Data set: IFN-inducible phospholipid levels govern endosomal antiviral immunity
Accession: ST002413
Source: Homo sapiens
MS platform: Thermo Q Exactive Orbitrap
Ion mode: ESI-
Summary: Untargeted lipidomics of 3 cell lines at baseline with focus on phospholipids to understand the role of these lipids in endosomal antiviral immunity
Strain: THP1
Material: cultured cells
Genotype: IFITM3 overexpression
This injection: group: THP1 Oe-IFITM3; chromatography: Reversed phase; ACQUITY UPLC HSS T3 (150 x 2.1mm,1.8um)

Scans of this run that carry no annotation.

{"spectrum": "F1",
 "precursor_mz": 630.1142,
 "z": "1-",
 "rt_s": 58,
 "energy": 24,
 "mz": [78.9577,92.0760,161.0773,234.1611,322.0460,323.0286,556.7360],
 "ab": [15,17,11,12,36,100,14]}

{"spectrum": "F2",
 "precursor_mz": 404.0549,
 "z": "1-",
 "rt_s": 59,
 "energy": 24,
 "mz": [78.9578,96.9590,96.9687,111.0190,112.0223,128.0346,143.0455,158.9248,160.0067,169.1889,177.0338,179.0457,197.0563,210.0889,254.0795,272.0896,272.9576,273.0923,288.0656,290.9689,304.9461,305.0192,306.0210,306.0775,307.0808,346.0594,384.9854,402.0094],
 "ab": [24,9,5,36,2,16,21,48,11,2,5,7,3,7,15,31,10,3,7,5,2,13,3,100,11,3,13,4]}

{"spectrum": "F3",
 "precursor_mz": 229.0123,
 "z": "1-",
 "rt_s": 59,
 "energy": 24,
 "mz": [71.0125,78.9578,96.9684,115.0028,128.8867,132.0293,138.9793,141.0659,145.0611,183.1138,185.0565,189.8637,190.8623,191.8610,192.9905,211.0017,227.1052,227.2018,229.0118],
 "ab": [1,31,100,1,2,6,14,1,2,1,1,4,2,5,1,2,1,10,5]}

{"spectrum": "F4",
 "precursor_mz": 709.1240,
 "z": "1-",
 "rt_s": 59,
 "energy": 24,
 "mz": [60.0308,60.9109,92.0760,180.7790,272.0900,306.0767,362.0507,530.5928,700.3741],
 "ab": [15,15,19,17,30,100,56,22,21]}

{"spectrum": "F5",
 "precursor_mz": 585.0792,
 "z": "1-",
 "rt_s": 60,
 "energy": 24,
 "mz": [60.0781,70.0283,92.0760,96.9683,115.0358,138.9633,156.8781,194.9471,428.0303,473.0846,525.1988],
 "ab": [27,27,24,100,27,28,29,47,48,62,32]}

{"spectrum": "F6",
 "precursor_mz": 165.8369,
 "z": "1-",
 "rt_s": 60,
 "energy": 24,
 "mz": [57.0331,59.0124,59.0150,65.9973,71.0124,72.9917,75.0075,76.0107,78.9578,80.9639,81.0443,82.0396,83.0125,85.0281,87.0074,96.9685,99.0074,105.0177,121.0287,124.0141,125.0708,126.0548,129.0184,132.8672,138.0549,147.0290,163.8397,165.8367],
 "ab": [1,4,1,1,2,3,46,2,45,1,1,1,2,1,4,2,2,1,6,3,1,2,10,1,2,8,46,100]}

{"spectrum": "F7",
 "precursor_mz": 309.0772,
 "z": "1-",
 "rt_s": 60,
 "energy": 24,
 "mz": [74.0234,86.0235,87.0075,98.0599,99.0550,128.0344,129.0379,143.0454,144.0492,145.0501,146.0450,153.0663,160.0068,161.0105,162.0018,170.0453,179.0458,180.0493,210.0883,211.0013,211.0918,254.0784,255.0821,256.0839,272.0896,273.0929,274.0951,307.0801],
 "ab": [15,9,84,5,8,61,18,100,36,10,10,5,14,11,12,16,18,16,20,7,21,21,20,7,19,26,7,28]}

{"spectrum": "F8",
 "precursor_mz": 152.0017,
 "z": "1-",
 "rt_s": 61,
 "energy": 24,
 "mz": [59.0123,60.0158,65.0130,65.9971,67.0288,72.9916,73.9951,74.9959,78.9578,79.9560,80.0491,80.9639,81.0444,82.0285,87.0078,88.0107,88.0392,89.0117,89.0423,95.0602,109.0280,109.0398,118.8987,119.8987,120.8960,150.0009,150.0117,152.0014],
 "ab": [6,6,5,17,9,7,7,5,26,5,6,28,9,5,11,18,100,6,6,5,5,10,89,11,42,6,33,26]}

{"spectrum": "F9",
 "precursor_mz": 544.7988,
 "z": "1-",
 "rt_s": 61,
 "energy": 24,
 "mz": [54.0474,92.0739,108.8880,262.0609,298.9695,330.8331,348.8449,400.3651],
 "ab": [45,72,54,54,66,75,100,62]}

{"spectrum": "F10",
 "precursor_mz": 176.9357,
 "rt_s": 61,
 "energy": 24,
 "mz": [78.9176,78.9578,158.9247,176.9355],
 "ab": [4,100,35,43]}

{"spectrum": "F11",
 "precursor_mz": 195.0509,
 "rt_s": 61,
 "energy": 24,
 "mz": [59.0125,75.0075,78.9578,87.0075,89.0231,96.9684,99.0074,129.0184,158.9247,176.9355,177.0400,195.0508],
 "ab": [1,7,14,1,1,100,1,2,4,11,4,18]}

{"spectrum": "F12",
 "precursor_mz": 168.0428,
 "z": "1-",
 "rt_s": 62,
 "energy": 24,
 "mz": [78.9578,96.9684,100.0392,132.8670,134.8643,165.8368,168.0425],
 "ab": [100,24,1,6,2,17,7]}

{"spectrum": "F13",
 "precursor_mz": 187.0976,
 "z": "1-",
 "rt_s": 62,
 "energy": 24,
 "mz": [57.0331,58.0285,59.0127,78.9577,88.0392,96.9681,97.0645,102.0548,125.0607,125.0710,125.0962,126.0995,127.0504,128.0344,130.0613,141.0660,143.0708,143.1067,143.8941,144.0659,145.0612,145.9982,155.0461,169.0620,169.0866,170.0451,185.1540,187.0972],
 "ab": [2,5,4,6,8,4,4,4,2,9,100,8,11,25,3,2,2,2,2,3,10,2,2,5,3,2,2,80]}

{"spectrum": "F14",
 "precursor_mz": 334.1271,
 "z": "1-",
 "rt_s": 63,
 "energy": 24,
 "mz": [78.9577,92.9268,94.9239,96.9209,96.9685,113.0345,136.9173,138.9137,152.8830,152.9952,154.8799,154.9275,156.8771,156.9246,212.8395,214.0484,214.8365,234.8697,236.8660,238.8635,256.8771,274.7927,278.8590,280.8567,294.8263,295.9534,296.8217,296.8690],
 "ab": [9,58,100,27,7,2,3,1,3,2,8,27,2,11,2,3,2,4,19,7,3,1,31,12,3,1,5,3]}

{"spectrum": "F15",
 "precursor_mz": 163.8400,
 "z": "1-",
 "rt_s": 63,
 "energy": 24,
 "mz": [75.0075,78.9577,94.9240,96.9684,104.0342,106.0398,121.0288,121.0501,129.0184,138.0547,147.0294,163.8397],
 "ab": [8,17,3,100,10,1,8,1,1,1,1,99]}

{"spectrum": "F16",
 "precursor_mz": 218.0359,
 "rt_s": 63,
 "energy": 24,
 "mz": [59.0125,71.0125,78.9578,83.0488,88.0392,89.0230,89.0424,92.9269,94.9240,96.9209,96.9684,98.9727,145.0499,146.0815,156.9243,168.0425,174.9918,181.0713,198.9176],
 "ab": [5,4,30,1,41,3,1,6,1,27,100,1,1,16,3,8,2,4,14]}

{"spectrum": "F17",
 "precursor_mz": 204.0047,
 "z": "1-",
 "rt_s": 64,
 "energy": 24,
 "mz": [58.9120,78.9577,92.0731,92.9271,102.0546,121.0285,122.9839,125.0234,127.0503,128.0346,145.0611,146.0451,147.0486,168.0274,174.9924,204.0048],
 "ab": [1,3,3,9,7,6,2,4,9,13,100,91,5,16,2,2]}

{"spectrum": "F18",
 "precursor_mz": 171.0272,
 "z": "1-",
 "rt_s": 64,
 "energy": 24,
 "mz": [59.0126,78.9579,87.0074,88.0390,89.0232,90.0267,94.9240,96.9686,102.9558,103.0386,104.0339,109.0394,112.0507,114.0548,122.9716,125.0965,127.0760,127.1118,130.0861,169.0859],
 "ab": [2,5,2,8,100,3,1,5,8,1,5,1,2,7,1,2,1,4,1,1]}

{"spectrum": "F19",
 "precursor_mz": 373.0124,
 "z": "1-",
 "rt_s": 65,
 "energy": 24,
 "mz": [59.0125,92.9269,127.0003,128.0038,141.0161,142.0195,209.0044,223.0200],
 "ab": [13,1,100,3,74,4,6,2]}

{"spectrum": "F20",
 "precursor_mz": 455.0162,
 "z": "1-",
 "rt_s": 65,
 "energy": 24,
 "mz": [59.0125,92.9268,127.0003,128.0037,141.0161,142.0194,209.0043,223.0200,291.0083,305.0241],
 "ab": [12,3,98,4,100,5,13,8,4,2]}

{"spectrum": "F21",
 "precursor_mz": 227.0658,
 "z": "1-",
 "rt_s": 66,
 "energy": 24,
 "mz": [59.0125,60.0159,61.0141,61.0167,61.9869,64.9437,78.9578,87.9235,88.0388,127.0004,127.0504,128.0344,130.0860,141.0162,142.0198,143.0203,145.0611,145.0974,146.0450,146.0646,168.0272,168.0409,179.0558],
 "ab": [26,3,2,11,3,1,3,1,2,4,6,3,2,10,3,16,100,2,4,5,8,3,2]}

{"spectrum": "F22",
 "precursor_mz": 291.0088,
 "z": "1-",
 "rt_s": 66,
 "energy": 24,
 "mz": [59.0125,127.0003,128.0038,141.0161,142.0197],
 "ab": [31,100,4,44,3]}

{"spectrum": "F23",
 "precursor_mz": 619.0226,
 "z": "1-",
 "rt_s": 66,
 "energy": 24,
 "mz": [59.0124,127.0004,128.0040,141.0161,142.0196,209.0043,210.0076,223.0202,224.0232,291.0083,292.0111,305.0240,372.9291,373.0109,386.9444,387.0255],
 "ab": [7,63,2,100,4,21,1,23,1,22,2,16,2,4,1,1]}

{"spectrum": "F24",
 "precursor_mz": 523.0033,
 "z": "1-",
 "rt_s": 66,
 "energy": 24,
 "mz": [59.0125,92.0743,94.9237,112.9845,116.9713,118.9685,127.0003,128.0035,141.0161,142.0195,194.9885,196.0587,209.0044,223.0204,276.9922,291.0082,305.0242,358.9975],
 "ab": [5,1,2,21,2,1,100,3,52,2,7,4,19,6,8,11,2,1]}

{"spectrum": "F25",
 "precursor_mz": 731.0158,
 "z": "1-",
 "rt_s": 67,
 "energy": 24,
 "mz": [59.0124,116.9715,141.0161,142.0195,223.0201,224.0241,305.0240,306.0273,386.9471,387.0272,468.9482],
 "ab": [5,2,100,4,32,2,34,3,3,9,3]}

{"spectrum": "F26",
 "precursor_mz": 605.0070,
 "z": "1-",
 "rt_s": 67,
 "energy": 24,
 "mz": [59.0124,94.9239,112.9846,116.9716,118.9685,127.0004,128.0036,141.0161,142.0192,194.9884,196.0591,209.0043,210.0079,223.0202,276.9926,277.9958,291.0084,292.0136,305.0248,358.9977,372.9277,373.0124],
 "ab": [5,3,17,1,1,100,3,65,3,9,3,26,1,11,13,1,24,1,5,3,3,3]}

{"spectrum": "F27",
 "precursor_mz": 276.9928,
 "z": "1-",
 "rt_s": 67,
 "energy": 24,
 "mz": [59.0126,92.0722,112.9846,114.0549,127.0004,128.0039,141.0163,196.0586],
 "ab": [16,2,57,4,100,3,11,4]}

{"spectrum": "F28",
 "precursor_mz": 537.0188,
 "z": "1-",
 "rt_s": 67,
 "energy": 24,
 "mz": [59.0124,127.0004,128.0036,141.0161,142.0197,209.0044,223.0202,224.0233,291.0084,292.0102,305.0242,373.0083],
 "ab": [7,81,2,100,4,18,16,1,13,1,6,1]}

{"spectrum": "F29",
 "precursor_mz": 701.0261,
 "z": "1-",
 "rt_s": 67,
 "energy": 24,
 "mz": [59.0125,127.0004,128.0038,141.0161,142.0194,209.0043,223.0202,224.0236,291.0085,292.0123,305.0241,306.0279,372.9291,373.0116,387.0275,454.9324],
 "ab": [6,57,2,100,4,23,30,2,32,2,27,2,1,9,6,1]}

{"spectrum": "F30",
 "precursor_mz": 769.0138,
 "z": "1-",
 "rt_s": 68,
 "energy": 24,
 "mz": [59.0101,59.0123,94.9239,112.9847,116.9713,118.9685,127.0003,128.0035,141.0161,142.0196,194.9887,196.0594,209.0044,210.0076,223.0201,224.0243,276.9923,291.0082,291.0417,292.0112,305.0240,306.0279,358.9962,372.9324,373.0110,386.9448,387.0273,455.0144],
 "ab": [2,7,3,14,6,4,97,4,100,4,6,4,39,3,29,2,24,69,2,5,33,2,13,3,22,2,9,3]}

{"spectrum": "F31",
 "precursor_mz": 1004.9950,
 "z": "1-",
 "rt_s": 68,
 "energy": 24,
 "mz": [92.0714,92.0773,102.9558,116.9714,127.0004,141.0161,142.0197,198.9750,209.0044,223.0205,266.9638,276.9938,280.9794,291.0082,305.0240,306.0280,348.9676,362.9828,373.0118,387.0269,388.0299,430.9706,444.9873,455.0139,469.0326,512.9764,551.0342,633.0375],
 "ab": [3,3,5,28,26,100,4,12,10,38,14,3,36,23,51,6,18,28,13,33,5,5,14,6,16,4,4,4]}

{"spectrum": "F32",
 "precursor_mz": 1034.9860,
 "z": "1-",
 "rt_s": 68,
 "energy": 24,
 "mz": [92.0730,116.9714,118.9685,127.0005,141.0161,142.0196,198.9755,209.0051,223.0203,280.9795,282.9777,291.0084,305.0239,306.0253,338.9395,348.9683,362.9827,373.0118,387.0272,388.0313,444.9858,445.9900,455.0166,469.0307,526.9113,526.9874,551.0349,608.9084],
 "ab": [7,32,5,22,100,4,16,7,35,53,5,17,57,3,3,4,52,11,38,3,20,3,3,13,4,7,5,3]}

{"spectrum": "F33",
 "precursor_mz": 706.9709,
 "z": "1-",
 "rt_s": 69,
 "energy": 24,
 "mz": [56.9101,59.0126,92.0727,116.9714,127.0004,141.0161,142.0193,165.0002,198.9754,199.9797,223.0202,280.9513,280.9792,281.9841,305.0252,362.9009,362.9827,363.9848,436.1895,444.9082,444.9831,475.2074,552.5361],
 "ab": [1,5,2,100,6,41,1,1,23,1,10,1,43,2,9,3,17,1,1,1,2,1,1]}

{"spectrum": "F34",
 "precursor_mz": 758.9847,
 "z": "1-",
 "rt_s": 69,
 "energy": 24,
 "mz": [59.0124,92.0752,102.9558,116.9714,127.0002,141.0161,142.0195,184.9598,186.0387,198.9754,209.0045,223.0192,259.7479,265.0083,266.9636,267.9670,280.9793,281.9841,291.0087,305.0226,347.0091,348.9664,362.9829,363.9867,373.0109,385.2582,430.9732,444.9017],
 "ab": [6,5,25,100,28,59,3,10,3,28,8,15,3,4,35,3,54,3,12,13,3,24,24,3,4,3,3,3]}

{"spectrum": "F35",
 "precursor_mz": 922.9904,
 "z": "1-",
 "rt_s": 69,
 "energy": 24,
 "mz": [102.9557,116.9714,127.0003,141.0161,142.0195,150.8487,184.9594,198.9753,209.0046,223.0203,266.9639,276.9931,280.9795,291.0085,305.0241,306.0298,348.9673,362.9823,363.9848,373.0093,387.0263,388.0305,430.9712,444.9865,455.0156,469.0302,526.9912,537.0114],
 "ab": [8,43,27,100,4,2,3,15,10,31,18,3,36,19,46,4,18,27,3,13,23,4,7,7,5,6,3,3]}

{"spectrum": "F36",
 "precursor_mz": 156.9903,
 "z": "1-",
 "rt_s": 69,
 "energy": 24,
 "mz": [59.0125,60.0159,74.0235,89.0232,96.9686],
 "ab": [100,3,7,2,2]}

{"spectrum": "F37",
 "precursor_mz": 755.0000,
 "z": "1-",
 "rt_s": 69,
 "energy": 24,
 "mz": [59.0126,59.0365,112.9850,116.9716,127.0003,128.0040,128.8506,141.0160,194.9890,209.0045,223.0204,246.9830,262.9771,276.9932,291.0079,305.0245,328.9844,358.9947,368.9945,373.0109,410.9878,420.3330,436.0346,698.0044],
 "ab": [17,4,25,8,70,5,4,100,12,16,18,7,6,29,38,14,25,16,5,10,14,5,6,5]}

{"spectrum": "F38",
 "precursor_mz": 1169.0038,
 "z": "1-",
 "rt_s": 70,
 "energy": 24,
 "mz": [92.0751,112.9847,116.9716,127.0002,141.0161,142.0193,209.0046,223.0202,266.9637,280.9803,291.0080,305.0242,306.0271,348.9670,362.9820,373.0121,387.0274,388.0297,430.9698,444.9860,455.0153,469.0309,470.0328,537.0167,551.0314,608.9943,619.0162,633.0410],
 "ab": [6,4,13,25,100,5,9,33,4,11,21,52,7,9,13,20,40,5,7,7,8,18,4,6,9,3,3,4]}

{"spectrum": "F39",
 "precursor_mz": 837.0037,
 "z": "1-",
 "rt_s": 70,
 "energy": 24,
 "mz": [59.0126,92.0722,92.0772,112.9845,116.9713,118.9686,127.0003,141.0161,194.9880,204.9885,209.0041,223.0199,276.9927,280.9817,291.0083,292.0118,305.0234,328.9861,329.0638,358.9964,373.0116,387.0271,410.9873,421.9142,436.0318,468.9525,656.2972,720.4020],
 "ab": [13,7,5,8,10,6,47,100,8,5,19,20,18,5,28,4,32,14,4,15,13,17,20,4,6,4,4,4]}

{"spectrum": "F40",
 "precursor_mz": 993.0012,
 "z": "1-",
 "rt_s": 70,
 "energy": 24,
 "mz": [92.0741,116.9713,118.9683,127.0003,141.0161,142.0195,198.9755,209.0042,223.0198,266.9631,280.9794,282.9774,291.0088,305.0240,306.0273,348.9661,350.9652,362.9828,364.9792,373.0118,386.9482,387.0272,444.9831,468.9470,469.0298,550.9503,551.0323,632.9521],
 "ab": [4,11,5,16,100,5,3,3,46,5,8,4,11,82,6,4,4,9,6,8,3,48,3,6,12,8,4,5]}

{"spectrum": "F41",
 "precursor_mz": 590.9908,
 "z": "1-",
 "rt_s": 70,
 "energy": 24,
 "mz": [59.0125,88.8780,92.0764,94.9236,109.0372,112.9845,127.0004,128.0044,141.0161,142.0183,194.9884,202.8880,204.9887,209.0039,223.0199,246.9821,263.0141,276.9924,291.0079,328.9853,354.0324,356.7891,358.9991,399.3148,446.8762],
 "ab": [16,3,10,3,3,34,83,5,100,3,13,3,11,18,9,11,4,25,14,12,10,3,4,4,4]}

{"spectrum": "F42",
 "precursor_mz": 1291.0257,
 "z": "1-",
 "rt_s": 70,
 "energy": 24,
 "mz": [92.0737,116.9718,127.0004,141.0161,209.0043,223.0202,280.9788,291.0084,305.0240,306.0276,362.9825,373.0113,387.0270,388.0307,455.0141,469.0303,537.0168,550.9485,551.0333,618.9276,619.0217,632.9479,633.0434,700.9413,714.9543,742.9163,796.9560,1007.4678],
 "ab": [11,7,23,100,14,36,5,28,76,7,8,24,61,6,15,31,11,9,17,4,5,14,6,7,9,5,7,4]}

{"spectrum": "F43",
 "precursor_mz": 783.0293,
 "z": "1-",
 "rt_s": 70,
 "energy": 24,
 "mz": [59.0124,127.0004,128.0042,141.0161,142.0192,209.0042,223.0201,224.0231,291.0083,292.0119,305.0240,306.0292,372.9305,373.0115,374.0144,386.9443,387.0277,388.0298,454.9315,455.0162,468.9452,469.0258,536.9327,550.9539],
 "ab": [6,46,1,100,3,23,34,2,38,2,40,3,2,18,2,2,13,2,4,1,3,2,2,1]}

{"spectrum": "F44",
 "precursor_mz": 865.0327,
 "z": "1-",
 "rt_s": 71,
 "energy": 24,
 "mz": [92.0728,116.9715,118.9686,127.0004,128.0034,141.0161,142.0196,209.0044,223.0203,224.0232,291.0084,291.0417,292.0123,305.0240,306.0266,373.0116,374.0158,386.9443,387.0279,388.0308,454.9334,455.0131,468.9478,469.0285,536.9323,537.0107,550.9464,618.9366],
 "ab": [1,2,1,43,1,100,3,21,44,3,47,2,3,59,5,28,3,3,25,2,6,5,4,4,4,2,3,2]}

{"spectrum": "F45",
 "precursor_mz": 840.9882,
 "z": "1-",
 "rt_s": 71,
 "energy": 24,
 "mz": [59.0126,92.0723,102.9558,116.9715,127.0003,141.0161,142.0193,148.1464,184.9602,198.9751,209.0045,223.0204,266.9638,276.9931,280.9795,291.0078,292.0121,305.0233,312.6661,347.0130,348.9673,362.9839,373.0121,387.0264,430.9726,444.9012,444.9827,526.9043],
 "ab": [11,12,25,87,48,100,8,6,10,28,17,25,47,5,65,25,5,30,5,6,28,33,9,10,6,6,11,6]}

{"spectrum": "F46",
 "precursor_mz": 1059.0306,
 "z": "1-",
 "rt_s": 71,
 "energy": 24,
 "mz": [92.0737,116.9716,127.0004,141.0161,181.2007,209.0048,223.0201,239.0419,266.9640,280.9806,291.0085,305.0240,306.0282,348.9659,362.9795,373.0122,386.9503,387.0276,388.0305,455.0151,468.9475,469.0298,550.9492,551.0350,632.9541,714.9537,873.0527,979.8953],
 "ab": [5,5,20,100,3,6,42,3,5,5,11,91,5,5,6,8,5,70,5,3,10,22,16,7,12,5,4,4]}

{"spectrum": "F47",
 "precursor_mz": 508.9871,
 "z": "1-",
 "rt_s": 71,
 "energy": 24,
 "mz": [59.0125,62.0426,92.0756,112.9846,127.0003,128.0040,141.0161,150.1052,181.0101,194.9889,204.9887,209.0044,223.0205,246.9823,262.9769,263.0130,270.2043,272.0304,276.9915,291.0067,310.7470,328.9857,354.0329],
 "ab": [21,2,3,45,71,2,100,2,3,12,5,15,9,5,6,3,2,3,11,5,3,5,5]}

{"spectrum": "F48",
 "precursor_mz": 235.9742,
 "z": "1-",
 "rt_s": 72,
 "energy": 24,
 "mz": [59.0125,60.0158,89.0469,92.0713,92.0774,94.9241,96.9680,98.0809,104.0342,130.9932,137.9630,154.0114,154.0620,154.9275,168.0277,191.9835,206.8648,235.9741],
 "ab": [100,4,2,4,3,2,2,2,2,2,2,7,13,5,4,6,2,3]}

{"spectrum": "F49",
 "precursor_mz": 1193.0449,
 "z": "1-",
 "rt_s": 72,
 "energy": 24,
 "mz": [92.0756,127.0004,141.0161,142.0194,175.0323,209.0043,223.0204,227.9751,280.9796,291.0081,305.0243,306.0276,358.9918,362.9838,373.0121,387.0279,432.4987,455.0169,469.0283,536.9380,550.9510,632.9530,700.9474,842.6597],
 "ab": [16,38,100,9,9,16,27,8,9,31,62,14,10,11,34,61,10,12,21,12,24,12,15,10]}

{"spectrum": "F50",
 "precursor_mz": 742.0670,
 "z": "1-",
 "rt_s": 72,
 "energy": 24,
 "mz": [59.0125,89.8724,92.0727,102.9723,112.9846,127.0004,127.8658,141.0161,194.9890,197.7762,209.0043,223.0208,246.9821,276.9924,314.9694,328.9849,349.1313,393.2979,396.9729,470.6747],
 "ab": [33,12,21,13,22,91,14,100,14,12,29,19,20,21,31,40,15,13,36,14]}

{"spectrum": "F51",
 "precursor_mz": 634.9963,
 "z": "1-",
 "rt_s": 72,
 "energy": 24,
 "mz": [59.0124,127.0003,141.0161,142.0195,209.0045,223.0200,224.0242,291.0082,304.9408,305.0239,306.0271,373.0094,386.9420,387.0266,468.9481],
 "ab": [6,20,100,7,7,23,3,8,1,16,3,1,3,3,1]}
